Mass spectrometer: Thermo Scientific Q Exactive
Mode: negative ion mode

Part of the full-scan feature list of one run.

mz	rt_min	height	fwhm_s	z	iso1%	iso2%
101.024	8.76	4.8e5	2	-	-	-
87.009	8.78	7.3e5	8	-	-	-
103.040	8.78	3.5e5	7	-	-	-
141.070	8.78	3.0e5	15	-	-	-
101.061	8.78	4.4e5	5	-	-	-
130.030	8.80	9.0e5	2	-	-	-
73.029	8.80	5.5e5	3	-	-	-
119.017	8.81	1.3e6	5	-	-	-
106.041	8.81	3.5e5	1	-	-	-
130.032	8.82	8.1e5	2	-	-	-
171.139	8.82	2.8e5	171	-	-	-
126.905	8.83	6.2e5	10	-	-	-
115.076	8.83	5.9e5	8	-	-	-
73.029	8.84	5.3e5	2	-	-	-
101.024	8.84	5.0e5	8	-	-	-
179.038	8.86	9.7e5	9	-	-	-
101.061	8.86	4.5e5	8	-	-	-
119.017	8.87	1.3e6	2	-	-	-
242.078	8.87	4.3e5	32	-	-	-
87.009	8.87	6.7e5	2	-	-	-
106.041	8.87	5.9e5	1	-	-	-
73.029	8.87	5.5e5	1	-	-	-
130.143	8.90	1.1e6	4	-	-	-
103.040	8.90	3.8e5	26	-	-	-
140.964	8.90	3.0e5	4	-	-	-
131.035	8.92	5.4e5	18	-	-	-
199.170	8.92	2.7e5	270	1	10	-
119.017	8.92	1.4e6	3	-	-	-
128.036	8.92	6.1e5	2	-	-	-
73.029	8.92	5.3e5	3	-	-	-
119.947	8.92	3.8e5	1	-	-	-
130.143	8.94	8.7e5	3	-	-	-
131.138	8.95	2.5e5	2	-	-	-
119.017	8.95	1.5e6	3	-	-	-
226.075	8.96	1.1e6	32	-	-	-
98.967	8.96	4.2e5	113	-	-	-
125.900	8.96	4.1e5	14	-	-	-
101.024	8.97	5.1e5	6	-	-	-
119.947	8.97	4.3e5	3	-	-	-
140.963	8.97	2.9e5	3	-	-	-
164.005	8.97	2.6e5	3	-	-	-
283.164	8.98	8.3e5	19	-	-	-
112.986	8.98	4.9e5	1	-	-	-
265.075	8.98	3.3e5	104	-	-	-
170.080	8.98	6.9e5	46	-	-	-
126.905	8.98	5.8e5	2	-	-	-
119.017	8.99	1.3e6	2	-	-	-
215.129	8.99	6.5e5	23	-	-	-
190.108	8.99	3.0e5	30	-	-	-
125.900	8.99	3.7e5	2	-	-	-
141.070	8.99	3.0e5	4	-	-	-
293.176	8.99	2.1e5	73	1	26	-
179.038	9.00	9.9e5	9	-	-	-
101.061	9.00	4.4e5	4	-	-	-
228.064	9.00	2.5e5	33	-	-	-
131.084	9.00	1.1e6	48	-	-	-
119.947	9.00	4.9e5	4	-	-	-
252.083	9.00	2.2e5	29	-	-	-
306.050	9.01	1.0e6	49	-	-	-
261.182	9.01	4.7e5	19	-	-	-
308.045	9.01	4.7e5	47	1	17	-
377.123	9.01	3.5e5	20	-	-	-
126.905	9.02	6.0e5	3	-	-	-
73.029	9.02	5.2e5	2	-	-	-
188.046	9.02	4.3e5	29	-	-	-
214.070	9.02	3.3e5	40	-	-	-
294.094	9.02	2.3e5	43	-	-	-
128.036	9.03	9.3e5	6	-	-	-
159.066	9.03	7.2e5	65	-	-	-
101.024	9.04	5.0e5	2	-	-	-
119.947	9.04	4.6e5	3	-	-	-
140.964	9.04	3.1e5	4	-	-	-
74.025	9.04	2.3e5	19	-	-	-
213.094	9.05	4.1e5	51	-	-	-
101.061	9.06	3.8e5	3	1	8	-
246.066	9.06	2.2e5	51	-	-	-
73.029	9.06	4.7e5	2	-	-	-
123.048	9.06	3.1e5	6	-	-	-
119.017	9.07	1.4e6	5	-	-	-
126.905	9.07	5.8e5	2	-	-	-
130.031	9.07	1.4e6	10	-	-	-
101.024	9.07	4.6e5	4	-	-	-
130.201	9.08	2.1e5	3	-	-	-
130.145	9.09	1.2e6	3	1	8	-
201.113	9.09	7.5e5	18	1	12	-
87.009	9.09	6.8e5	11	-	-	-
115.077	9.09	5.6e5	12	-	-	-
119.017	9.10	1.2e6	8	-	-	-
125.900	9.10	4.0e5	7	-	-	-
126.905	9.11	5.9e5	3	-	-	-
114.936	9.11	2.3e5	9	-	-	-
129.974	9.11	2.1e5	3	-	-	-
119.947	9.11	4.0e5	2	-	-	-
130.145	9.12	1.1e6	1	-	-	-
86.000	9.12	7.7e5	1	-	-	-
215.065	9.12	2.7e5	38	-	-	-
119.947	9.14	3.8e5	1	-	-	-
126.905	9.14	5.4e5	2	-	-	-
73.029	9.14	4.4e5	3	-	-	-
123.048	9.14	3.0e5	4	-	-	-
130.145	9.16	1.1e6	2	-	-	-
101.024	9.16	5.0e5	6	-	-	-
115.040	9.19	8.5e5	12	-	-	-
73.029	9.21	4.6e5	3	-	-	-
119.947	9.21	4.2e5	9	-	-	-
141.069	9.21	3.0e5	8	-	-	-
126.905	9.22	6.2e5	6	-	-	-
106.041	9.23	2.9e5	1	-	-	-
101.024	9.24	4.5e5	3	-	-	-
130.144	9.25	8.5e5	7	1	7	-
115.077	9.25	4.9e5	2	-	-	-
148.044	9.26	1.3e6	4	-	-	-
119.017	9.26	1.0e6	4	-	-	-
126.905	9.26	6.6e5	7	-	-	-
115.077	9.27	5.2e5	3	-	-	-
101.061	9.27	3.9e5	7	-	-	-
282.085	9.27	2.4e5	28	-	-	-
130.031	9.27	1.0e6	9	-	-	-
73.029	9.27	4.3e5	4	-	-	-
132.868	9.28	5.9e5	60	-	-	-
114.936	9.30	2.8e5	12	-	-	-
119.017	9.31	1.0e6	2	-	-	-
131.035	9.31	2.7e5	17	-	-	-
119.947	9.32	4.2e5	2	-	-	-
123.048	9.32	2.7e5	10	-	-	-
141.069	9.32	2.5e5	2	-	-	-
119.017	9.34	9.7e5	2	-	-	-
141.070	9.36	3.8e5	13	-	-	-
130.144	9.38	9.4e5	7	-	-	-
115.077	9.38	4.7e5	5	-	-	-
101.061	9.38	3.7e5	2	-	-	-
73.029	9.39	4.2e5	3	-	-	-
119.947	9.39	3.8e5	4	-	-	-
119.017	9.40	1.0e6	3	-	-	-
126.905	9.40	6.0e5	2	-	-	-
119.017	9.42	9.2e5	2	-	-	-
132.868	9.43	6.0e5	5	-	-	-
103.040	9.43	3.7e5	11	-	-	-
130.030	9.43	1.0e6	3	-	-	-
73.029	9.43	4.2e5	1	-	-	-
123.048	9.43	2.6e5	9	-	-	-
101.061	9.44	3.8e5	8	-	-	-
119.017	9.45	1.0e6	3	-	-	-
288.077	9.45	5.7e5	50	-	-	-
130.144	9.45	9.8e5	6	1	8	-
179.038	9.45	8.4e5	23	-	-	-
132.868	9.46	6.9e5	6	-	-	-
94.925	9.46	2.3e5	2	-	-	-
126.905	9.47	5.7e5	3	-	-	-
119.947	9.47	3.8e5	8	-	-	-
130.030	9.47	9.8e5	2	-	-	-
130.145	9.48	8.2e5	2	-	-	-
119.017	9.49	9.3e5	1	-	-	-
136.863	9.49	2.3e5	59	-	-	-
128.072	9.50	2.1e5	50	-	-	-
124.984	9.50	2.7e5	84	-	-	-
119.017	9.51	9.2e5	6	-	-	-
141.071	9.52	3.7e5	2	-	-	-
92.975	9.52	3.2e5	66	-	-	-
106.041	9.52	2.6e5	2	-	-	-
283.078	9.54	2.8e5	22	-	-	-
130.031	9.54	8.0e5	5	-	-	-
140.963	9.55	4.0e5	3	-	-	-
132.868	9.56	6.7e5	26	-	-	-
146.046	9.57	2.4e5	14	-	-	-
130.144	9.58	7.8e5	6	-	-	-
87.009	9.58	7.0e5	131	1	4	-
134.865	9.59	4.0e5	89	-	-	-
140.963	9.59	3.8e5	4	-	-	-
119.947	9.59	2.7e5	21	-	-	-
133.050	9.60	2.3e5	29	-	-	-
115.077	9.60	4.6e5	5	-	-	-
131.035	9.60	2.5e5	5	-	-	-
141.070	9.61	3.9e5	7	-	-	-
103.040	9.61	3.3e5	4	-	-	-
119.017	9.62	7.4e5	2	-	-	-
125.900	9.62	6.4e5	77	-	-	-
130.136	9.62	1.1e6	2	1	11	-
179.038	9.62	7.1e5	5	-	-	-
130.031	9.62	6.5e5	5	-	-	-
130.032	9.63	3.6e5	1	-	-	-
101.061	9.64	3.5e5	7	1	7	-
130.144	9.68	4.4e5	6	-	-	-
130.031	9.69	4.2e5	4	-	-	-
130.145	9.69	3.4e5	2	-	-	-
179.038	9.70	6.3e5	4	-	-	-
112.986	9.70	7.9e5	124	-	-	-
140.964	9.73	3.9e5	3	-	-	-
143.991	9.73	2.2e5	55	-	-	-
130.135	9.74	1.0e6	5	-	-	-
106.041	9.74	4.2e5	1	-	-	-
141.070	9.74	4.0e5	6	-	-	-
223.020	9.75	5.2e5	54	-	-	-
142.020	9.76	1.3e6	116	-	-	-
140.963	9.78	4.0e5	4	-	-	-
130.041	9.80	5.6e5	2	-	-	-
236.971	9.80	4.1e5	44	-	-	-
141.072	9.80	3.6e5	2	-	-	-
140.964	9.81	3.9e5	2	-	-	-
234.976	9.82	1.1e6	46	1	7	-
230.047	9.82	5.0e5	23	-	-	-
130.134	9.82	6.6e5	2	-	-	-
150.040	9.82	4.8e5	46	-	-	-
130.041	9.84	6.2e5	2	-	-	-
149.047	9.86	5.6e5	45	-	-	-
299.006	9.86	3.3e5	27	-	-	-
115.004	9.86	2.1e5	8	-	-	-
143.021	9.87	2.9e5	109	-	-	-
201.026	9.88	7.7e5	38	-	-	-
130.135	9.88	6.7e5	5	-	-	-
141.070	9.89	3.9e5	8	-	-	-
106.041	9.90	3.6e5	1	-	-	-
360.072	9.92	5.3e5	10	1	13	-
231.124	9.95	4.7e5	7	-	-	-
319.095	9.95	2.3e5	9	-	-	-
132.982	9.96	7.0e5	7	-	-	-
322.069	9.96	6.3e5	5	1	11	-
199.098	9.96	2.9e5	8	-	-	-
259.074	9.97	4.9e5	7	-	-	-
299.092	9.97	2.4e5	6	-	-	-
201.113	9.97	7.6e5	8	1	11	-
213.041	9.97	5.3e5	7	1	12	-
90.971	9.97	4.0e5	7	-	-	-
243.124	9.97	2.9e5	8	-	-	-
241.072	9.97	2.6e5	6	-	-	-
130.135	9.98	5.3e5	12	-	-	-
221.046	9.98	3.4e5	5	-	-	-
207.030	9.98	2.6e5	5	-	-	-
229.072	9.99	6.8e5	6	1	11	-
187.072	9.99	6.2e5	5	-	-	-
99.045	9.99	5.4e5	6	-	-	-
229.108	9.99	5.0e5	5	-	-	-
245.103	9.99	4.4e5	7	-	-	-
105.019	9.99	4.4e5	7	-	-	-
243.087	9.99	4.3e5	7	-	-	-
173.057	9.99	4.1e5	5	-	-	-
259.119	9.99	4.1e5	6	-	-	-
116.035	9.99	3.7e5	7	-	-	-
197.082	9.99	3.6e5	6	-	-	-
247.119	9.99	3.3e5	5	-	-	-
231.099	9.99	3.0e5	6	-	-	-
108.029	9.99	2.6e5	10	-	-	-
247.082	9.99	2.4e5	6	-	-	-
289.093	9.99	2.4e5	6	-	-	-
171.066	10.00	1.5e6	6	1	10	-
217.072	10.00	1.3e6	8	1	10	-
203.056	10.00	1.2e6	6	1	10	-
217.108	10.00	1.2e6	6	-	-	-
201.077	10.00	9.8e5	7	1	10	-
157.051	10.00	9.1e5	12	1	8	-
157.014	10.00	5.2e5	5	-	-	-
231.051	10.00	4.4e5	10	-	-	-
153.019	10.00	4.3e5	5	-	-	-
257.103	10.00	3.6e5	15	-	-	-
303.109	10.00	3.5e5	6	-	-	-
197.009	10.00	3.5e5	5	-	-	-
103.040	10.00	3.3e5	74	-	-	-
203.093	10.00	2.9e5	6	-	-	-
233.103	10.00	2.9e5	6	-	-	-
143.035	10.00	2.9e5	7	-	-	-
271.083	10.00	2.8e5	7	-	-	-
290.071	10.00	2.6e5	5	-	-	-
279.095	10.00	2.3e5	6	-	-	-
231.088	10.00	1.2e6	6	1	12	-
265.083	10.00	1.2e6	6	1	13	-
127.077	10.00	1.1e6	5	1	8	-
216.099	10.00	1.1e6	5	1	10	-
159.030	10.00	9.0e5	6	1	7	-
215.093	10.00	9.0e5	7	-	-	-
213.077	10.00	6.6e5	6	-	-	-
243.051	10.00	5.6e5	6	1	11	-
227.056	10.00	5.2e5	6	-	-	-
199.061	10.00	4.6e5	7	-	-	-
219.088	10.00	3.5e5	6	-	-	-
169.087	10.00	2.6e5	8	-	-	-
200.020	10.00	2.5e5	6	-	-	-
219.051	10.00	2.2e5	6	-	-	-
187.025	10.01	1.5e6	6	1	8	-
165.040	10.01	1.5e6	11	-	-	-
215.056	10.01	9.6e5	6	-	-	-
189.077	10.01	7.9e5	8	-	-	-
259.082	10.01	6.4e5	7	1	12	-
257.067	10.01	3.8e5	6	-	-	-
245.067	10.01	3.8e5	7	-	-	-
72.993	10.01	3.6e5	29	-	-	-
185.082	10.01	3.5e5	7	-	-	-
287.114	10.01	3.3e5	6	1	15	-
306.041	10.01	2.9e5	5	-	-	-
221.067	10.01	2.6e5	5	-	-	-
196.025	10.01	2.6e5	6	-	-	-
261.098	10.01	2.4e5	6	-	-	-
233.067	10.01	2.3e5	16	-	-	-
271.119	10.01	2.3e5	7	-	-	-
196.062	10.01	1.4e6	8	-	-	-
273.098	10.01	9.9e5	7	-	-	-
304.061	10.01	6.4e5	6	-	-	-
127.040	10.01	5.8e5	7	-	-	-
142.996	10.01	4.4e5	54	-	-	-
275.078	10.01	3.3e5	6	-	-	-
235.082	10.01	2.4e5	6	-	-	-
125.024	10.01	2.4e5	6	-	-	-
199.969	10.02	5.0e5	8	-	-	-
228.088	10.02	4.1e5	7	-	-	-
254.982	10.02	3.5e5	5	-	-	-
241.012	10.02	2.8e5	6	-	-	-
320.056	10.02	2.6e5	8	-	-	-
130.039	10.02	3.8e5	10	-	-	-
224.024	10.03	1.2e6	6	1	7	-
152.986	10.03	7.3e5	6	-	-	-
106.041	10.03	4.7e5	2	-	-	-
362.103	10.04	6.6e5	6	1	13	-
217.036	10.04	6.9e5	9	1	9	-
297.146	10.04	3.5e5	9	-	-	-
178.072	10.04	3.5e5	10	-	-	-
100.986	10.04	2.9e5	15	-	-	-
102.056	10.04	2.2e5	17	-	-	-
205.072	10.06	4.3e5	12	-	-	-
182.010	10.06	2.5e5	15	-	-	-
220.029	10.08	4.3e5	8	-	-	-
96.046	10.09	1.4e6	10	1	6	-
115.077	10.09	7.7e5	34	-	-	-
360.087	10.09	2.2e5	7	-	-	-
180.142	10.10	2.6e5	11	-	-	-
94.030	10.11	2.5e5	13	-	-	-
113.061	10.12	5.0e5	9	-	-	-
166.996	10.12	3.7e5	8	-	-	-
106.041	10.13	2.2e5	3	-	-	-
229.992	10.14	4.7e5	8	-	-	-
175.025	10.14	2.4e5	22	-	-	-
102.028	10.14	2.3e5	10	-	-	-
97.066	10.15	2.2e5	10	-	-	-
175.061	10.16	1.1e6	9	1	9	-
71.014	10.16	6.8e5	7	-	-	-
145.069	10.16	3.0e5	6	-	-	-
118.014	10.16	1.0e6	6	-	-	-
185.045	10.17	3.2e5	10	-	-	-
130.041	10.17	3.1e5	4	-	-	-
124.052	10.17	2.3e5	4	-	-	-
144.959	10.17	2.3e5	4	-	-	-
253.087	10.19	6.9e5	8	-	-	-
145.071	10.19	2.5e5	8	-	-	-
180.144	10.21	5.6e5	5	-	-	-
206.011	10.21	5.0e5	7	-	-	-
116.111	10.21	2.7e5	3	-	-	-
164.000	10.22	2.3e5	7	-	-	-
179.988	10.22	5.7e5	2	-	-	-
249.022	10.23	7.8e5	5	-	-	-
79.957	10.23	4.9e5	6	-	-	-
130.039	10.23	2.9e5	2	-	-	-
271.004	10.23	1.0e6	6	-	-	-
125.007	10.24	3.9e5	6	-	-	-
181.966	10.24	2.4e5	10	-	-	-
187.061	10.25	9.3e5	21	-	-	-
126.012	10.25	2.8e5	6	-	-	-
179.973	10.25	2.4e5	12	-	-	-
208.985	10.25	1.6e6	8	-	-	-
327.064	10.25	4.8e5	8	1	14	-
106.041	10.25	4.2e5	3	-	-	-
83.025	10.25	2.7e5	64	-	-	-
219.176	10.26	2.2e5	61	-	-	-
276.055	10.27	2.6e5	16	-	-	-
302.045	10.28	2.9e5	19	-	-	-
182.071	10.28	2.8e5	17	1	17	-
119.050	10.28	3.3e5	17	-	-	-
93.035	10.29	2.6e5	19	-	-	-
181.064	10.29	2.1e5	18	-	-	-
301.130	10.29	2.7e5	24	-	-	-
356.029	10.30	2.3e5	16	-	-	-
262.070	10.30	1.6e6	21	-	-	-
130.040	10.31	2.9e5	7	-	-	-
202.049	10.32	7.7e5	24	-	-	-
163.040	10.32	5.2e5	20	-	-	-
179.987	10.32	3.8e5	6	-	-	-
130.134	10.32	2.8e5	2	-	-	-
361.141	10.32	2.2e5	10	-	-	-
383.123	10.32	5.0e5	11	-	-	-
179.992	10.32	2.9e5	2	-	-	-
265.044	10.33	4.5e5	14	-	-	-
130.041	10.33	2.5e5	2	-	-	-
180.142	10.35	4.6e5	6	-	-	-
116.031	10.36	6.8e5	2	-	-	-
119.017	10.36	1.1e6	23	-	-	-
116.033	10.36	4.5e5	4	-	-	-
180.146	10.37	2.6e5	10	-	-	-
235.954	10.37	2.4e5	35	-	-	-
238.025	10.37	3.2e5	20	-	-	-
173.009	10.40	6.2e5	7	1	9	-
106.041	10.40	5.7e5	2	-	-	-
130.041	10.40	2.4e5	9	-	-	-
116.111	10.41	8.6e5	6	-	-	-
119.017	10.42	1.0e6	3	-	-	-
129.019	10.43	5.1e5	47	-	-	-
85.029	10.43	3.7e5	34	-	-	-
116.032	10.44	1.1e6	5	-	-	-
179.038	10.44	8.4e5	29	-	-	-
114.936	10.45	4.8e5	23	-	-	-
126.905	10.46	5.5e5	53	-	-	-
119.017	10.47	1.1e6	4	-	-	-
115.040	10.48	9.8e5	84	-	-	-
116.112	10.49	1.2e6	2	-	-	-
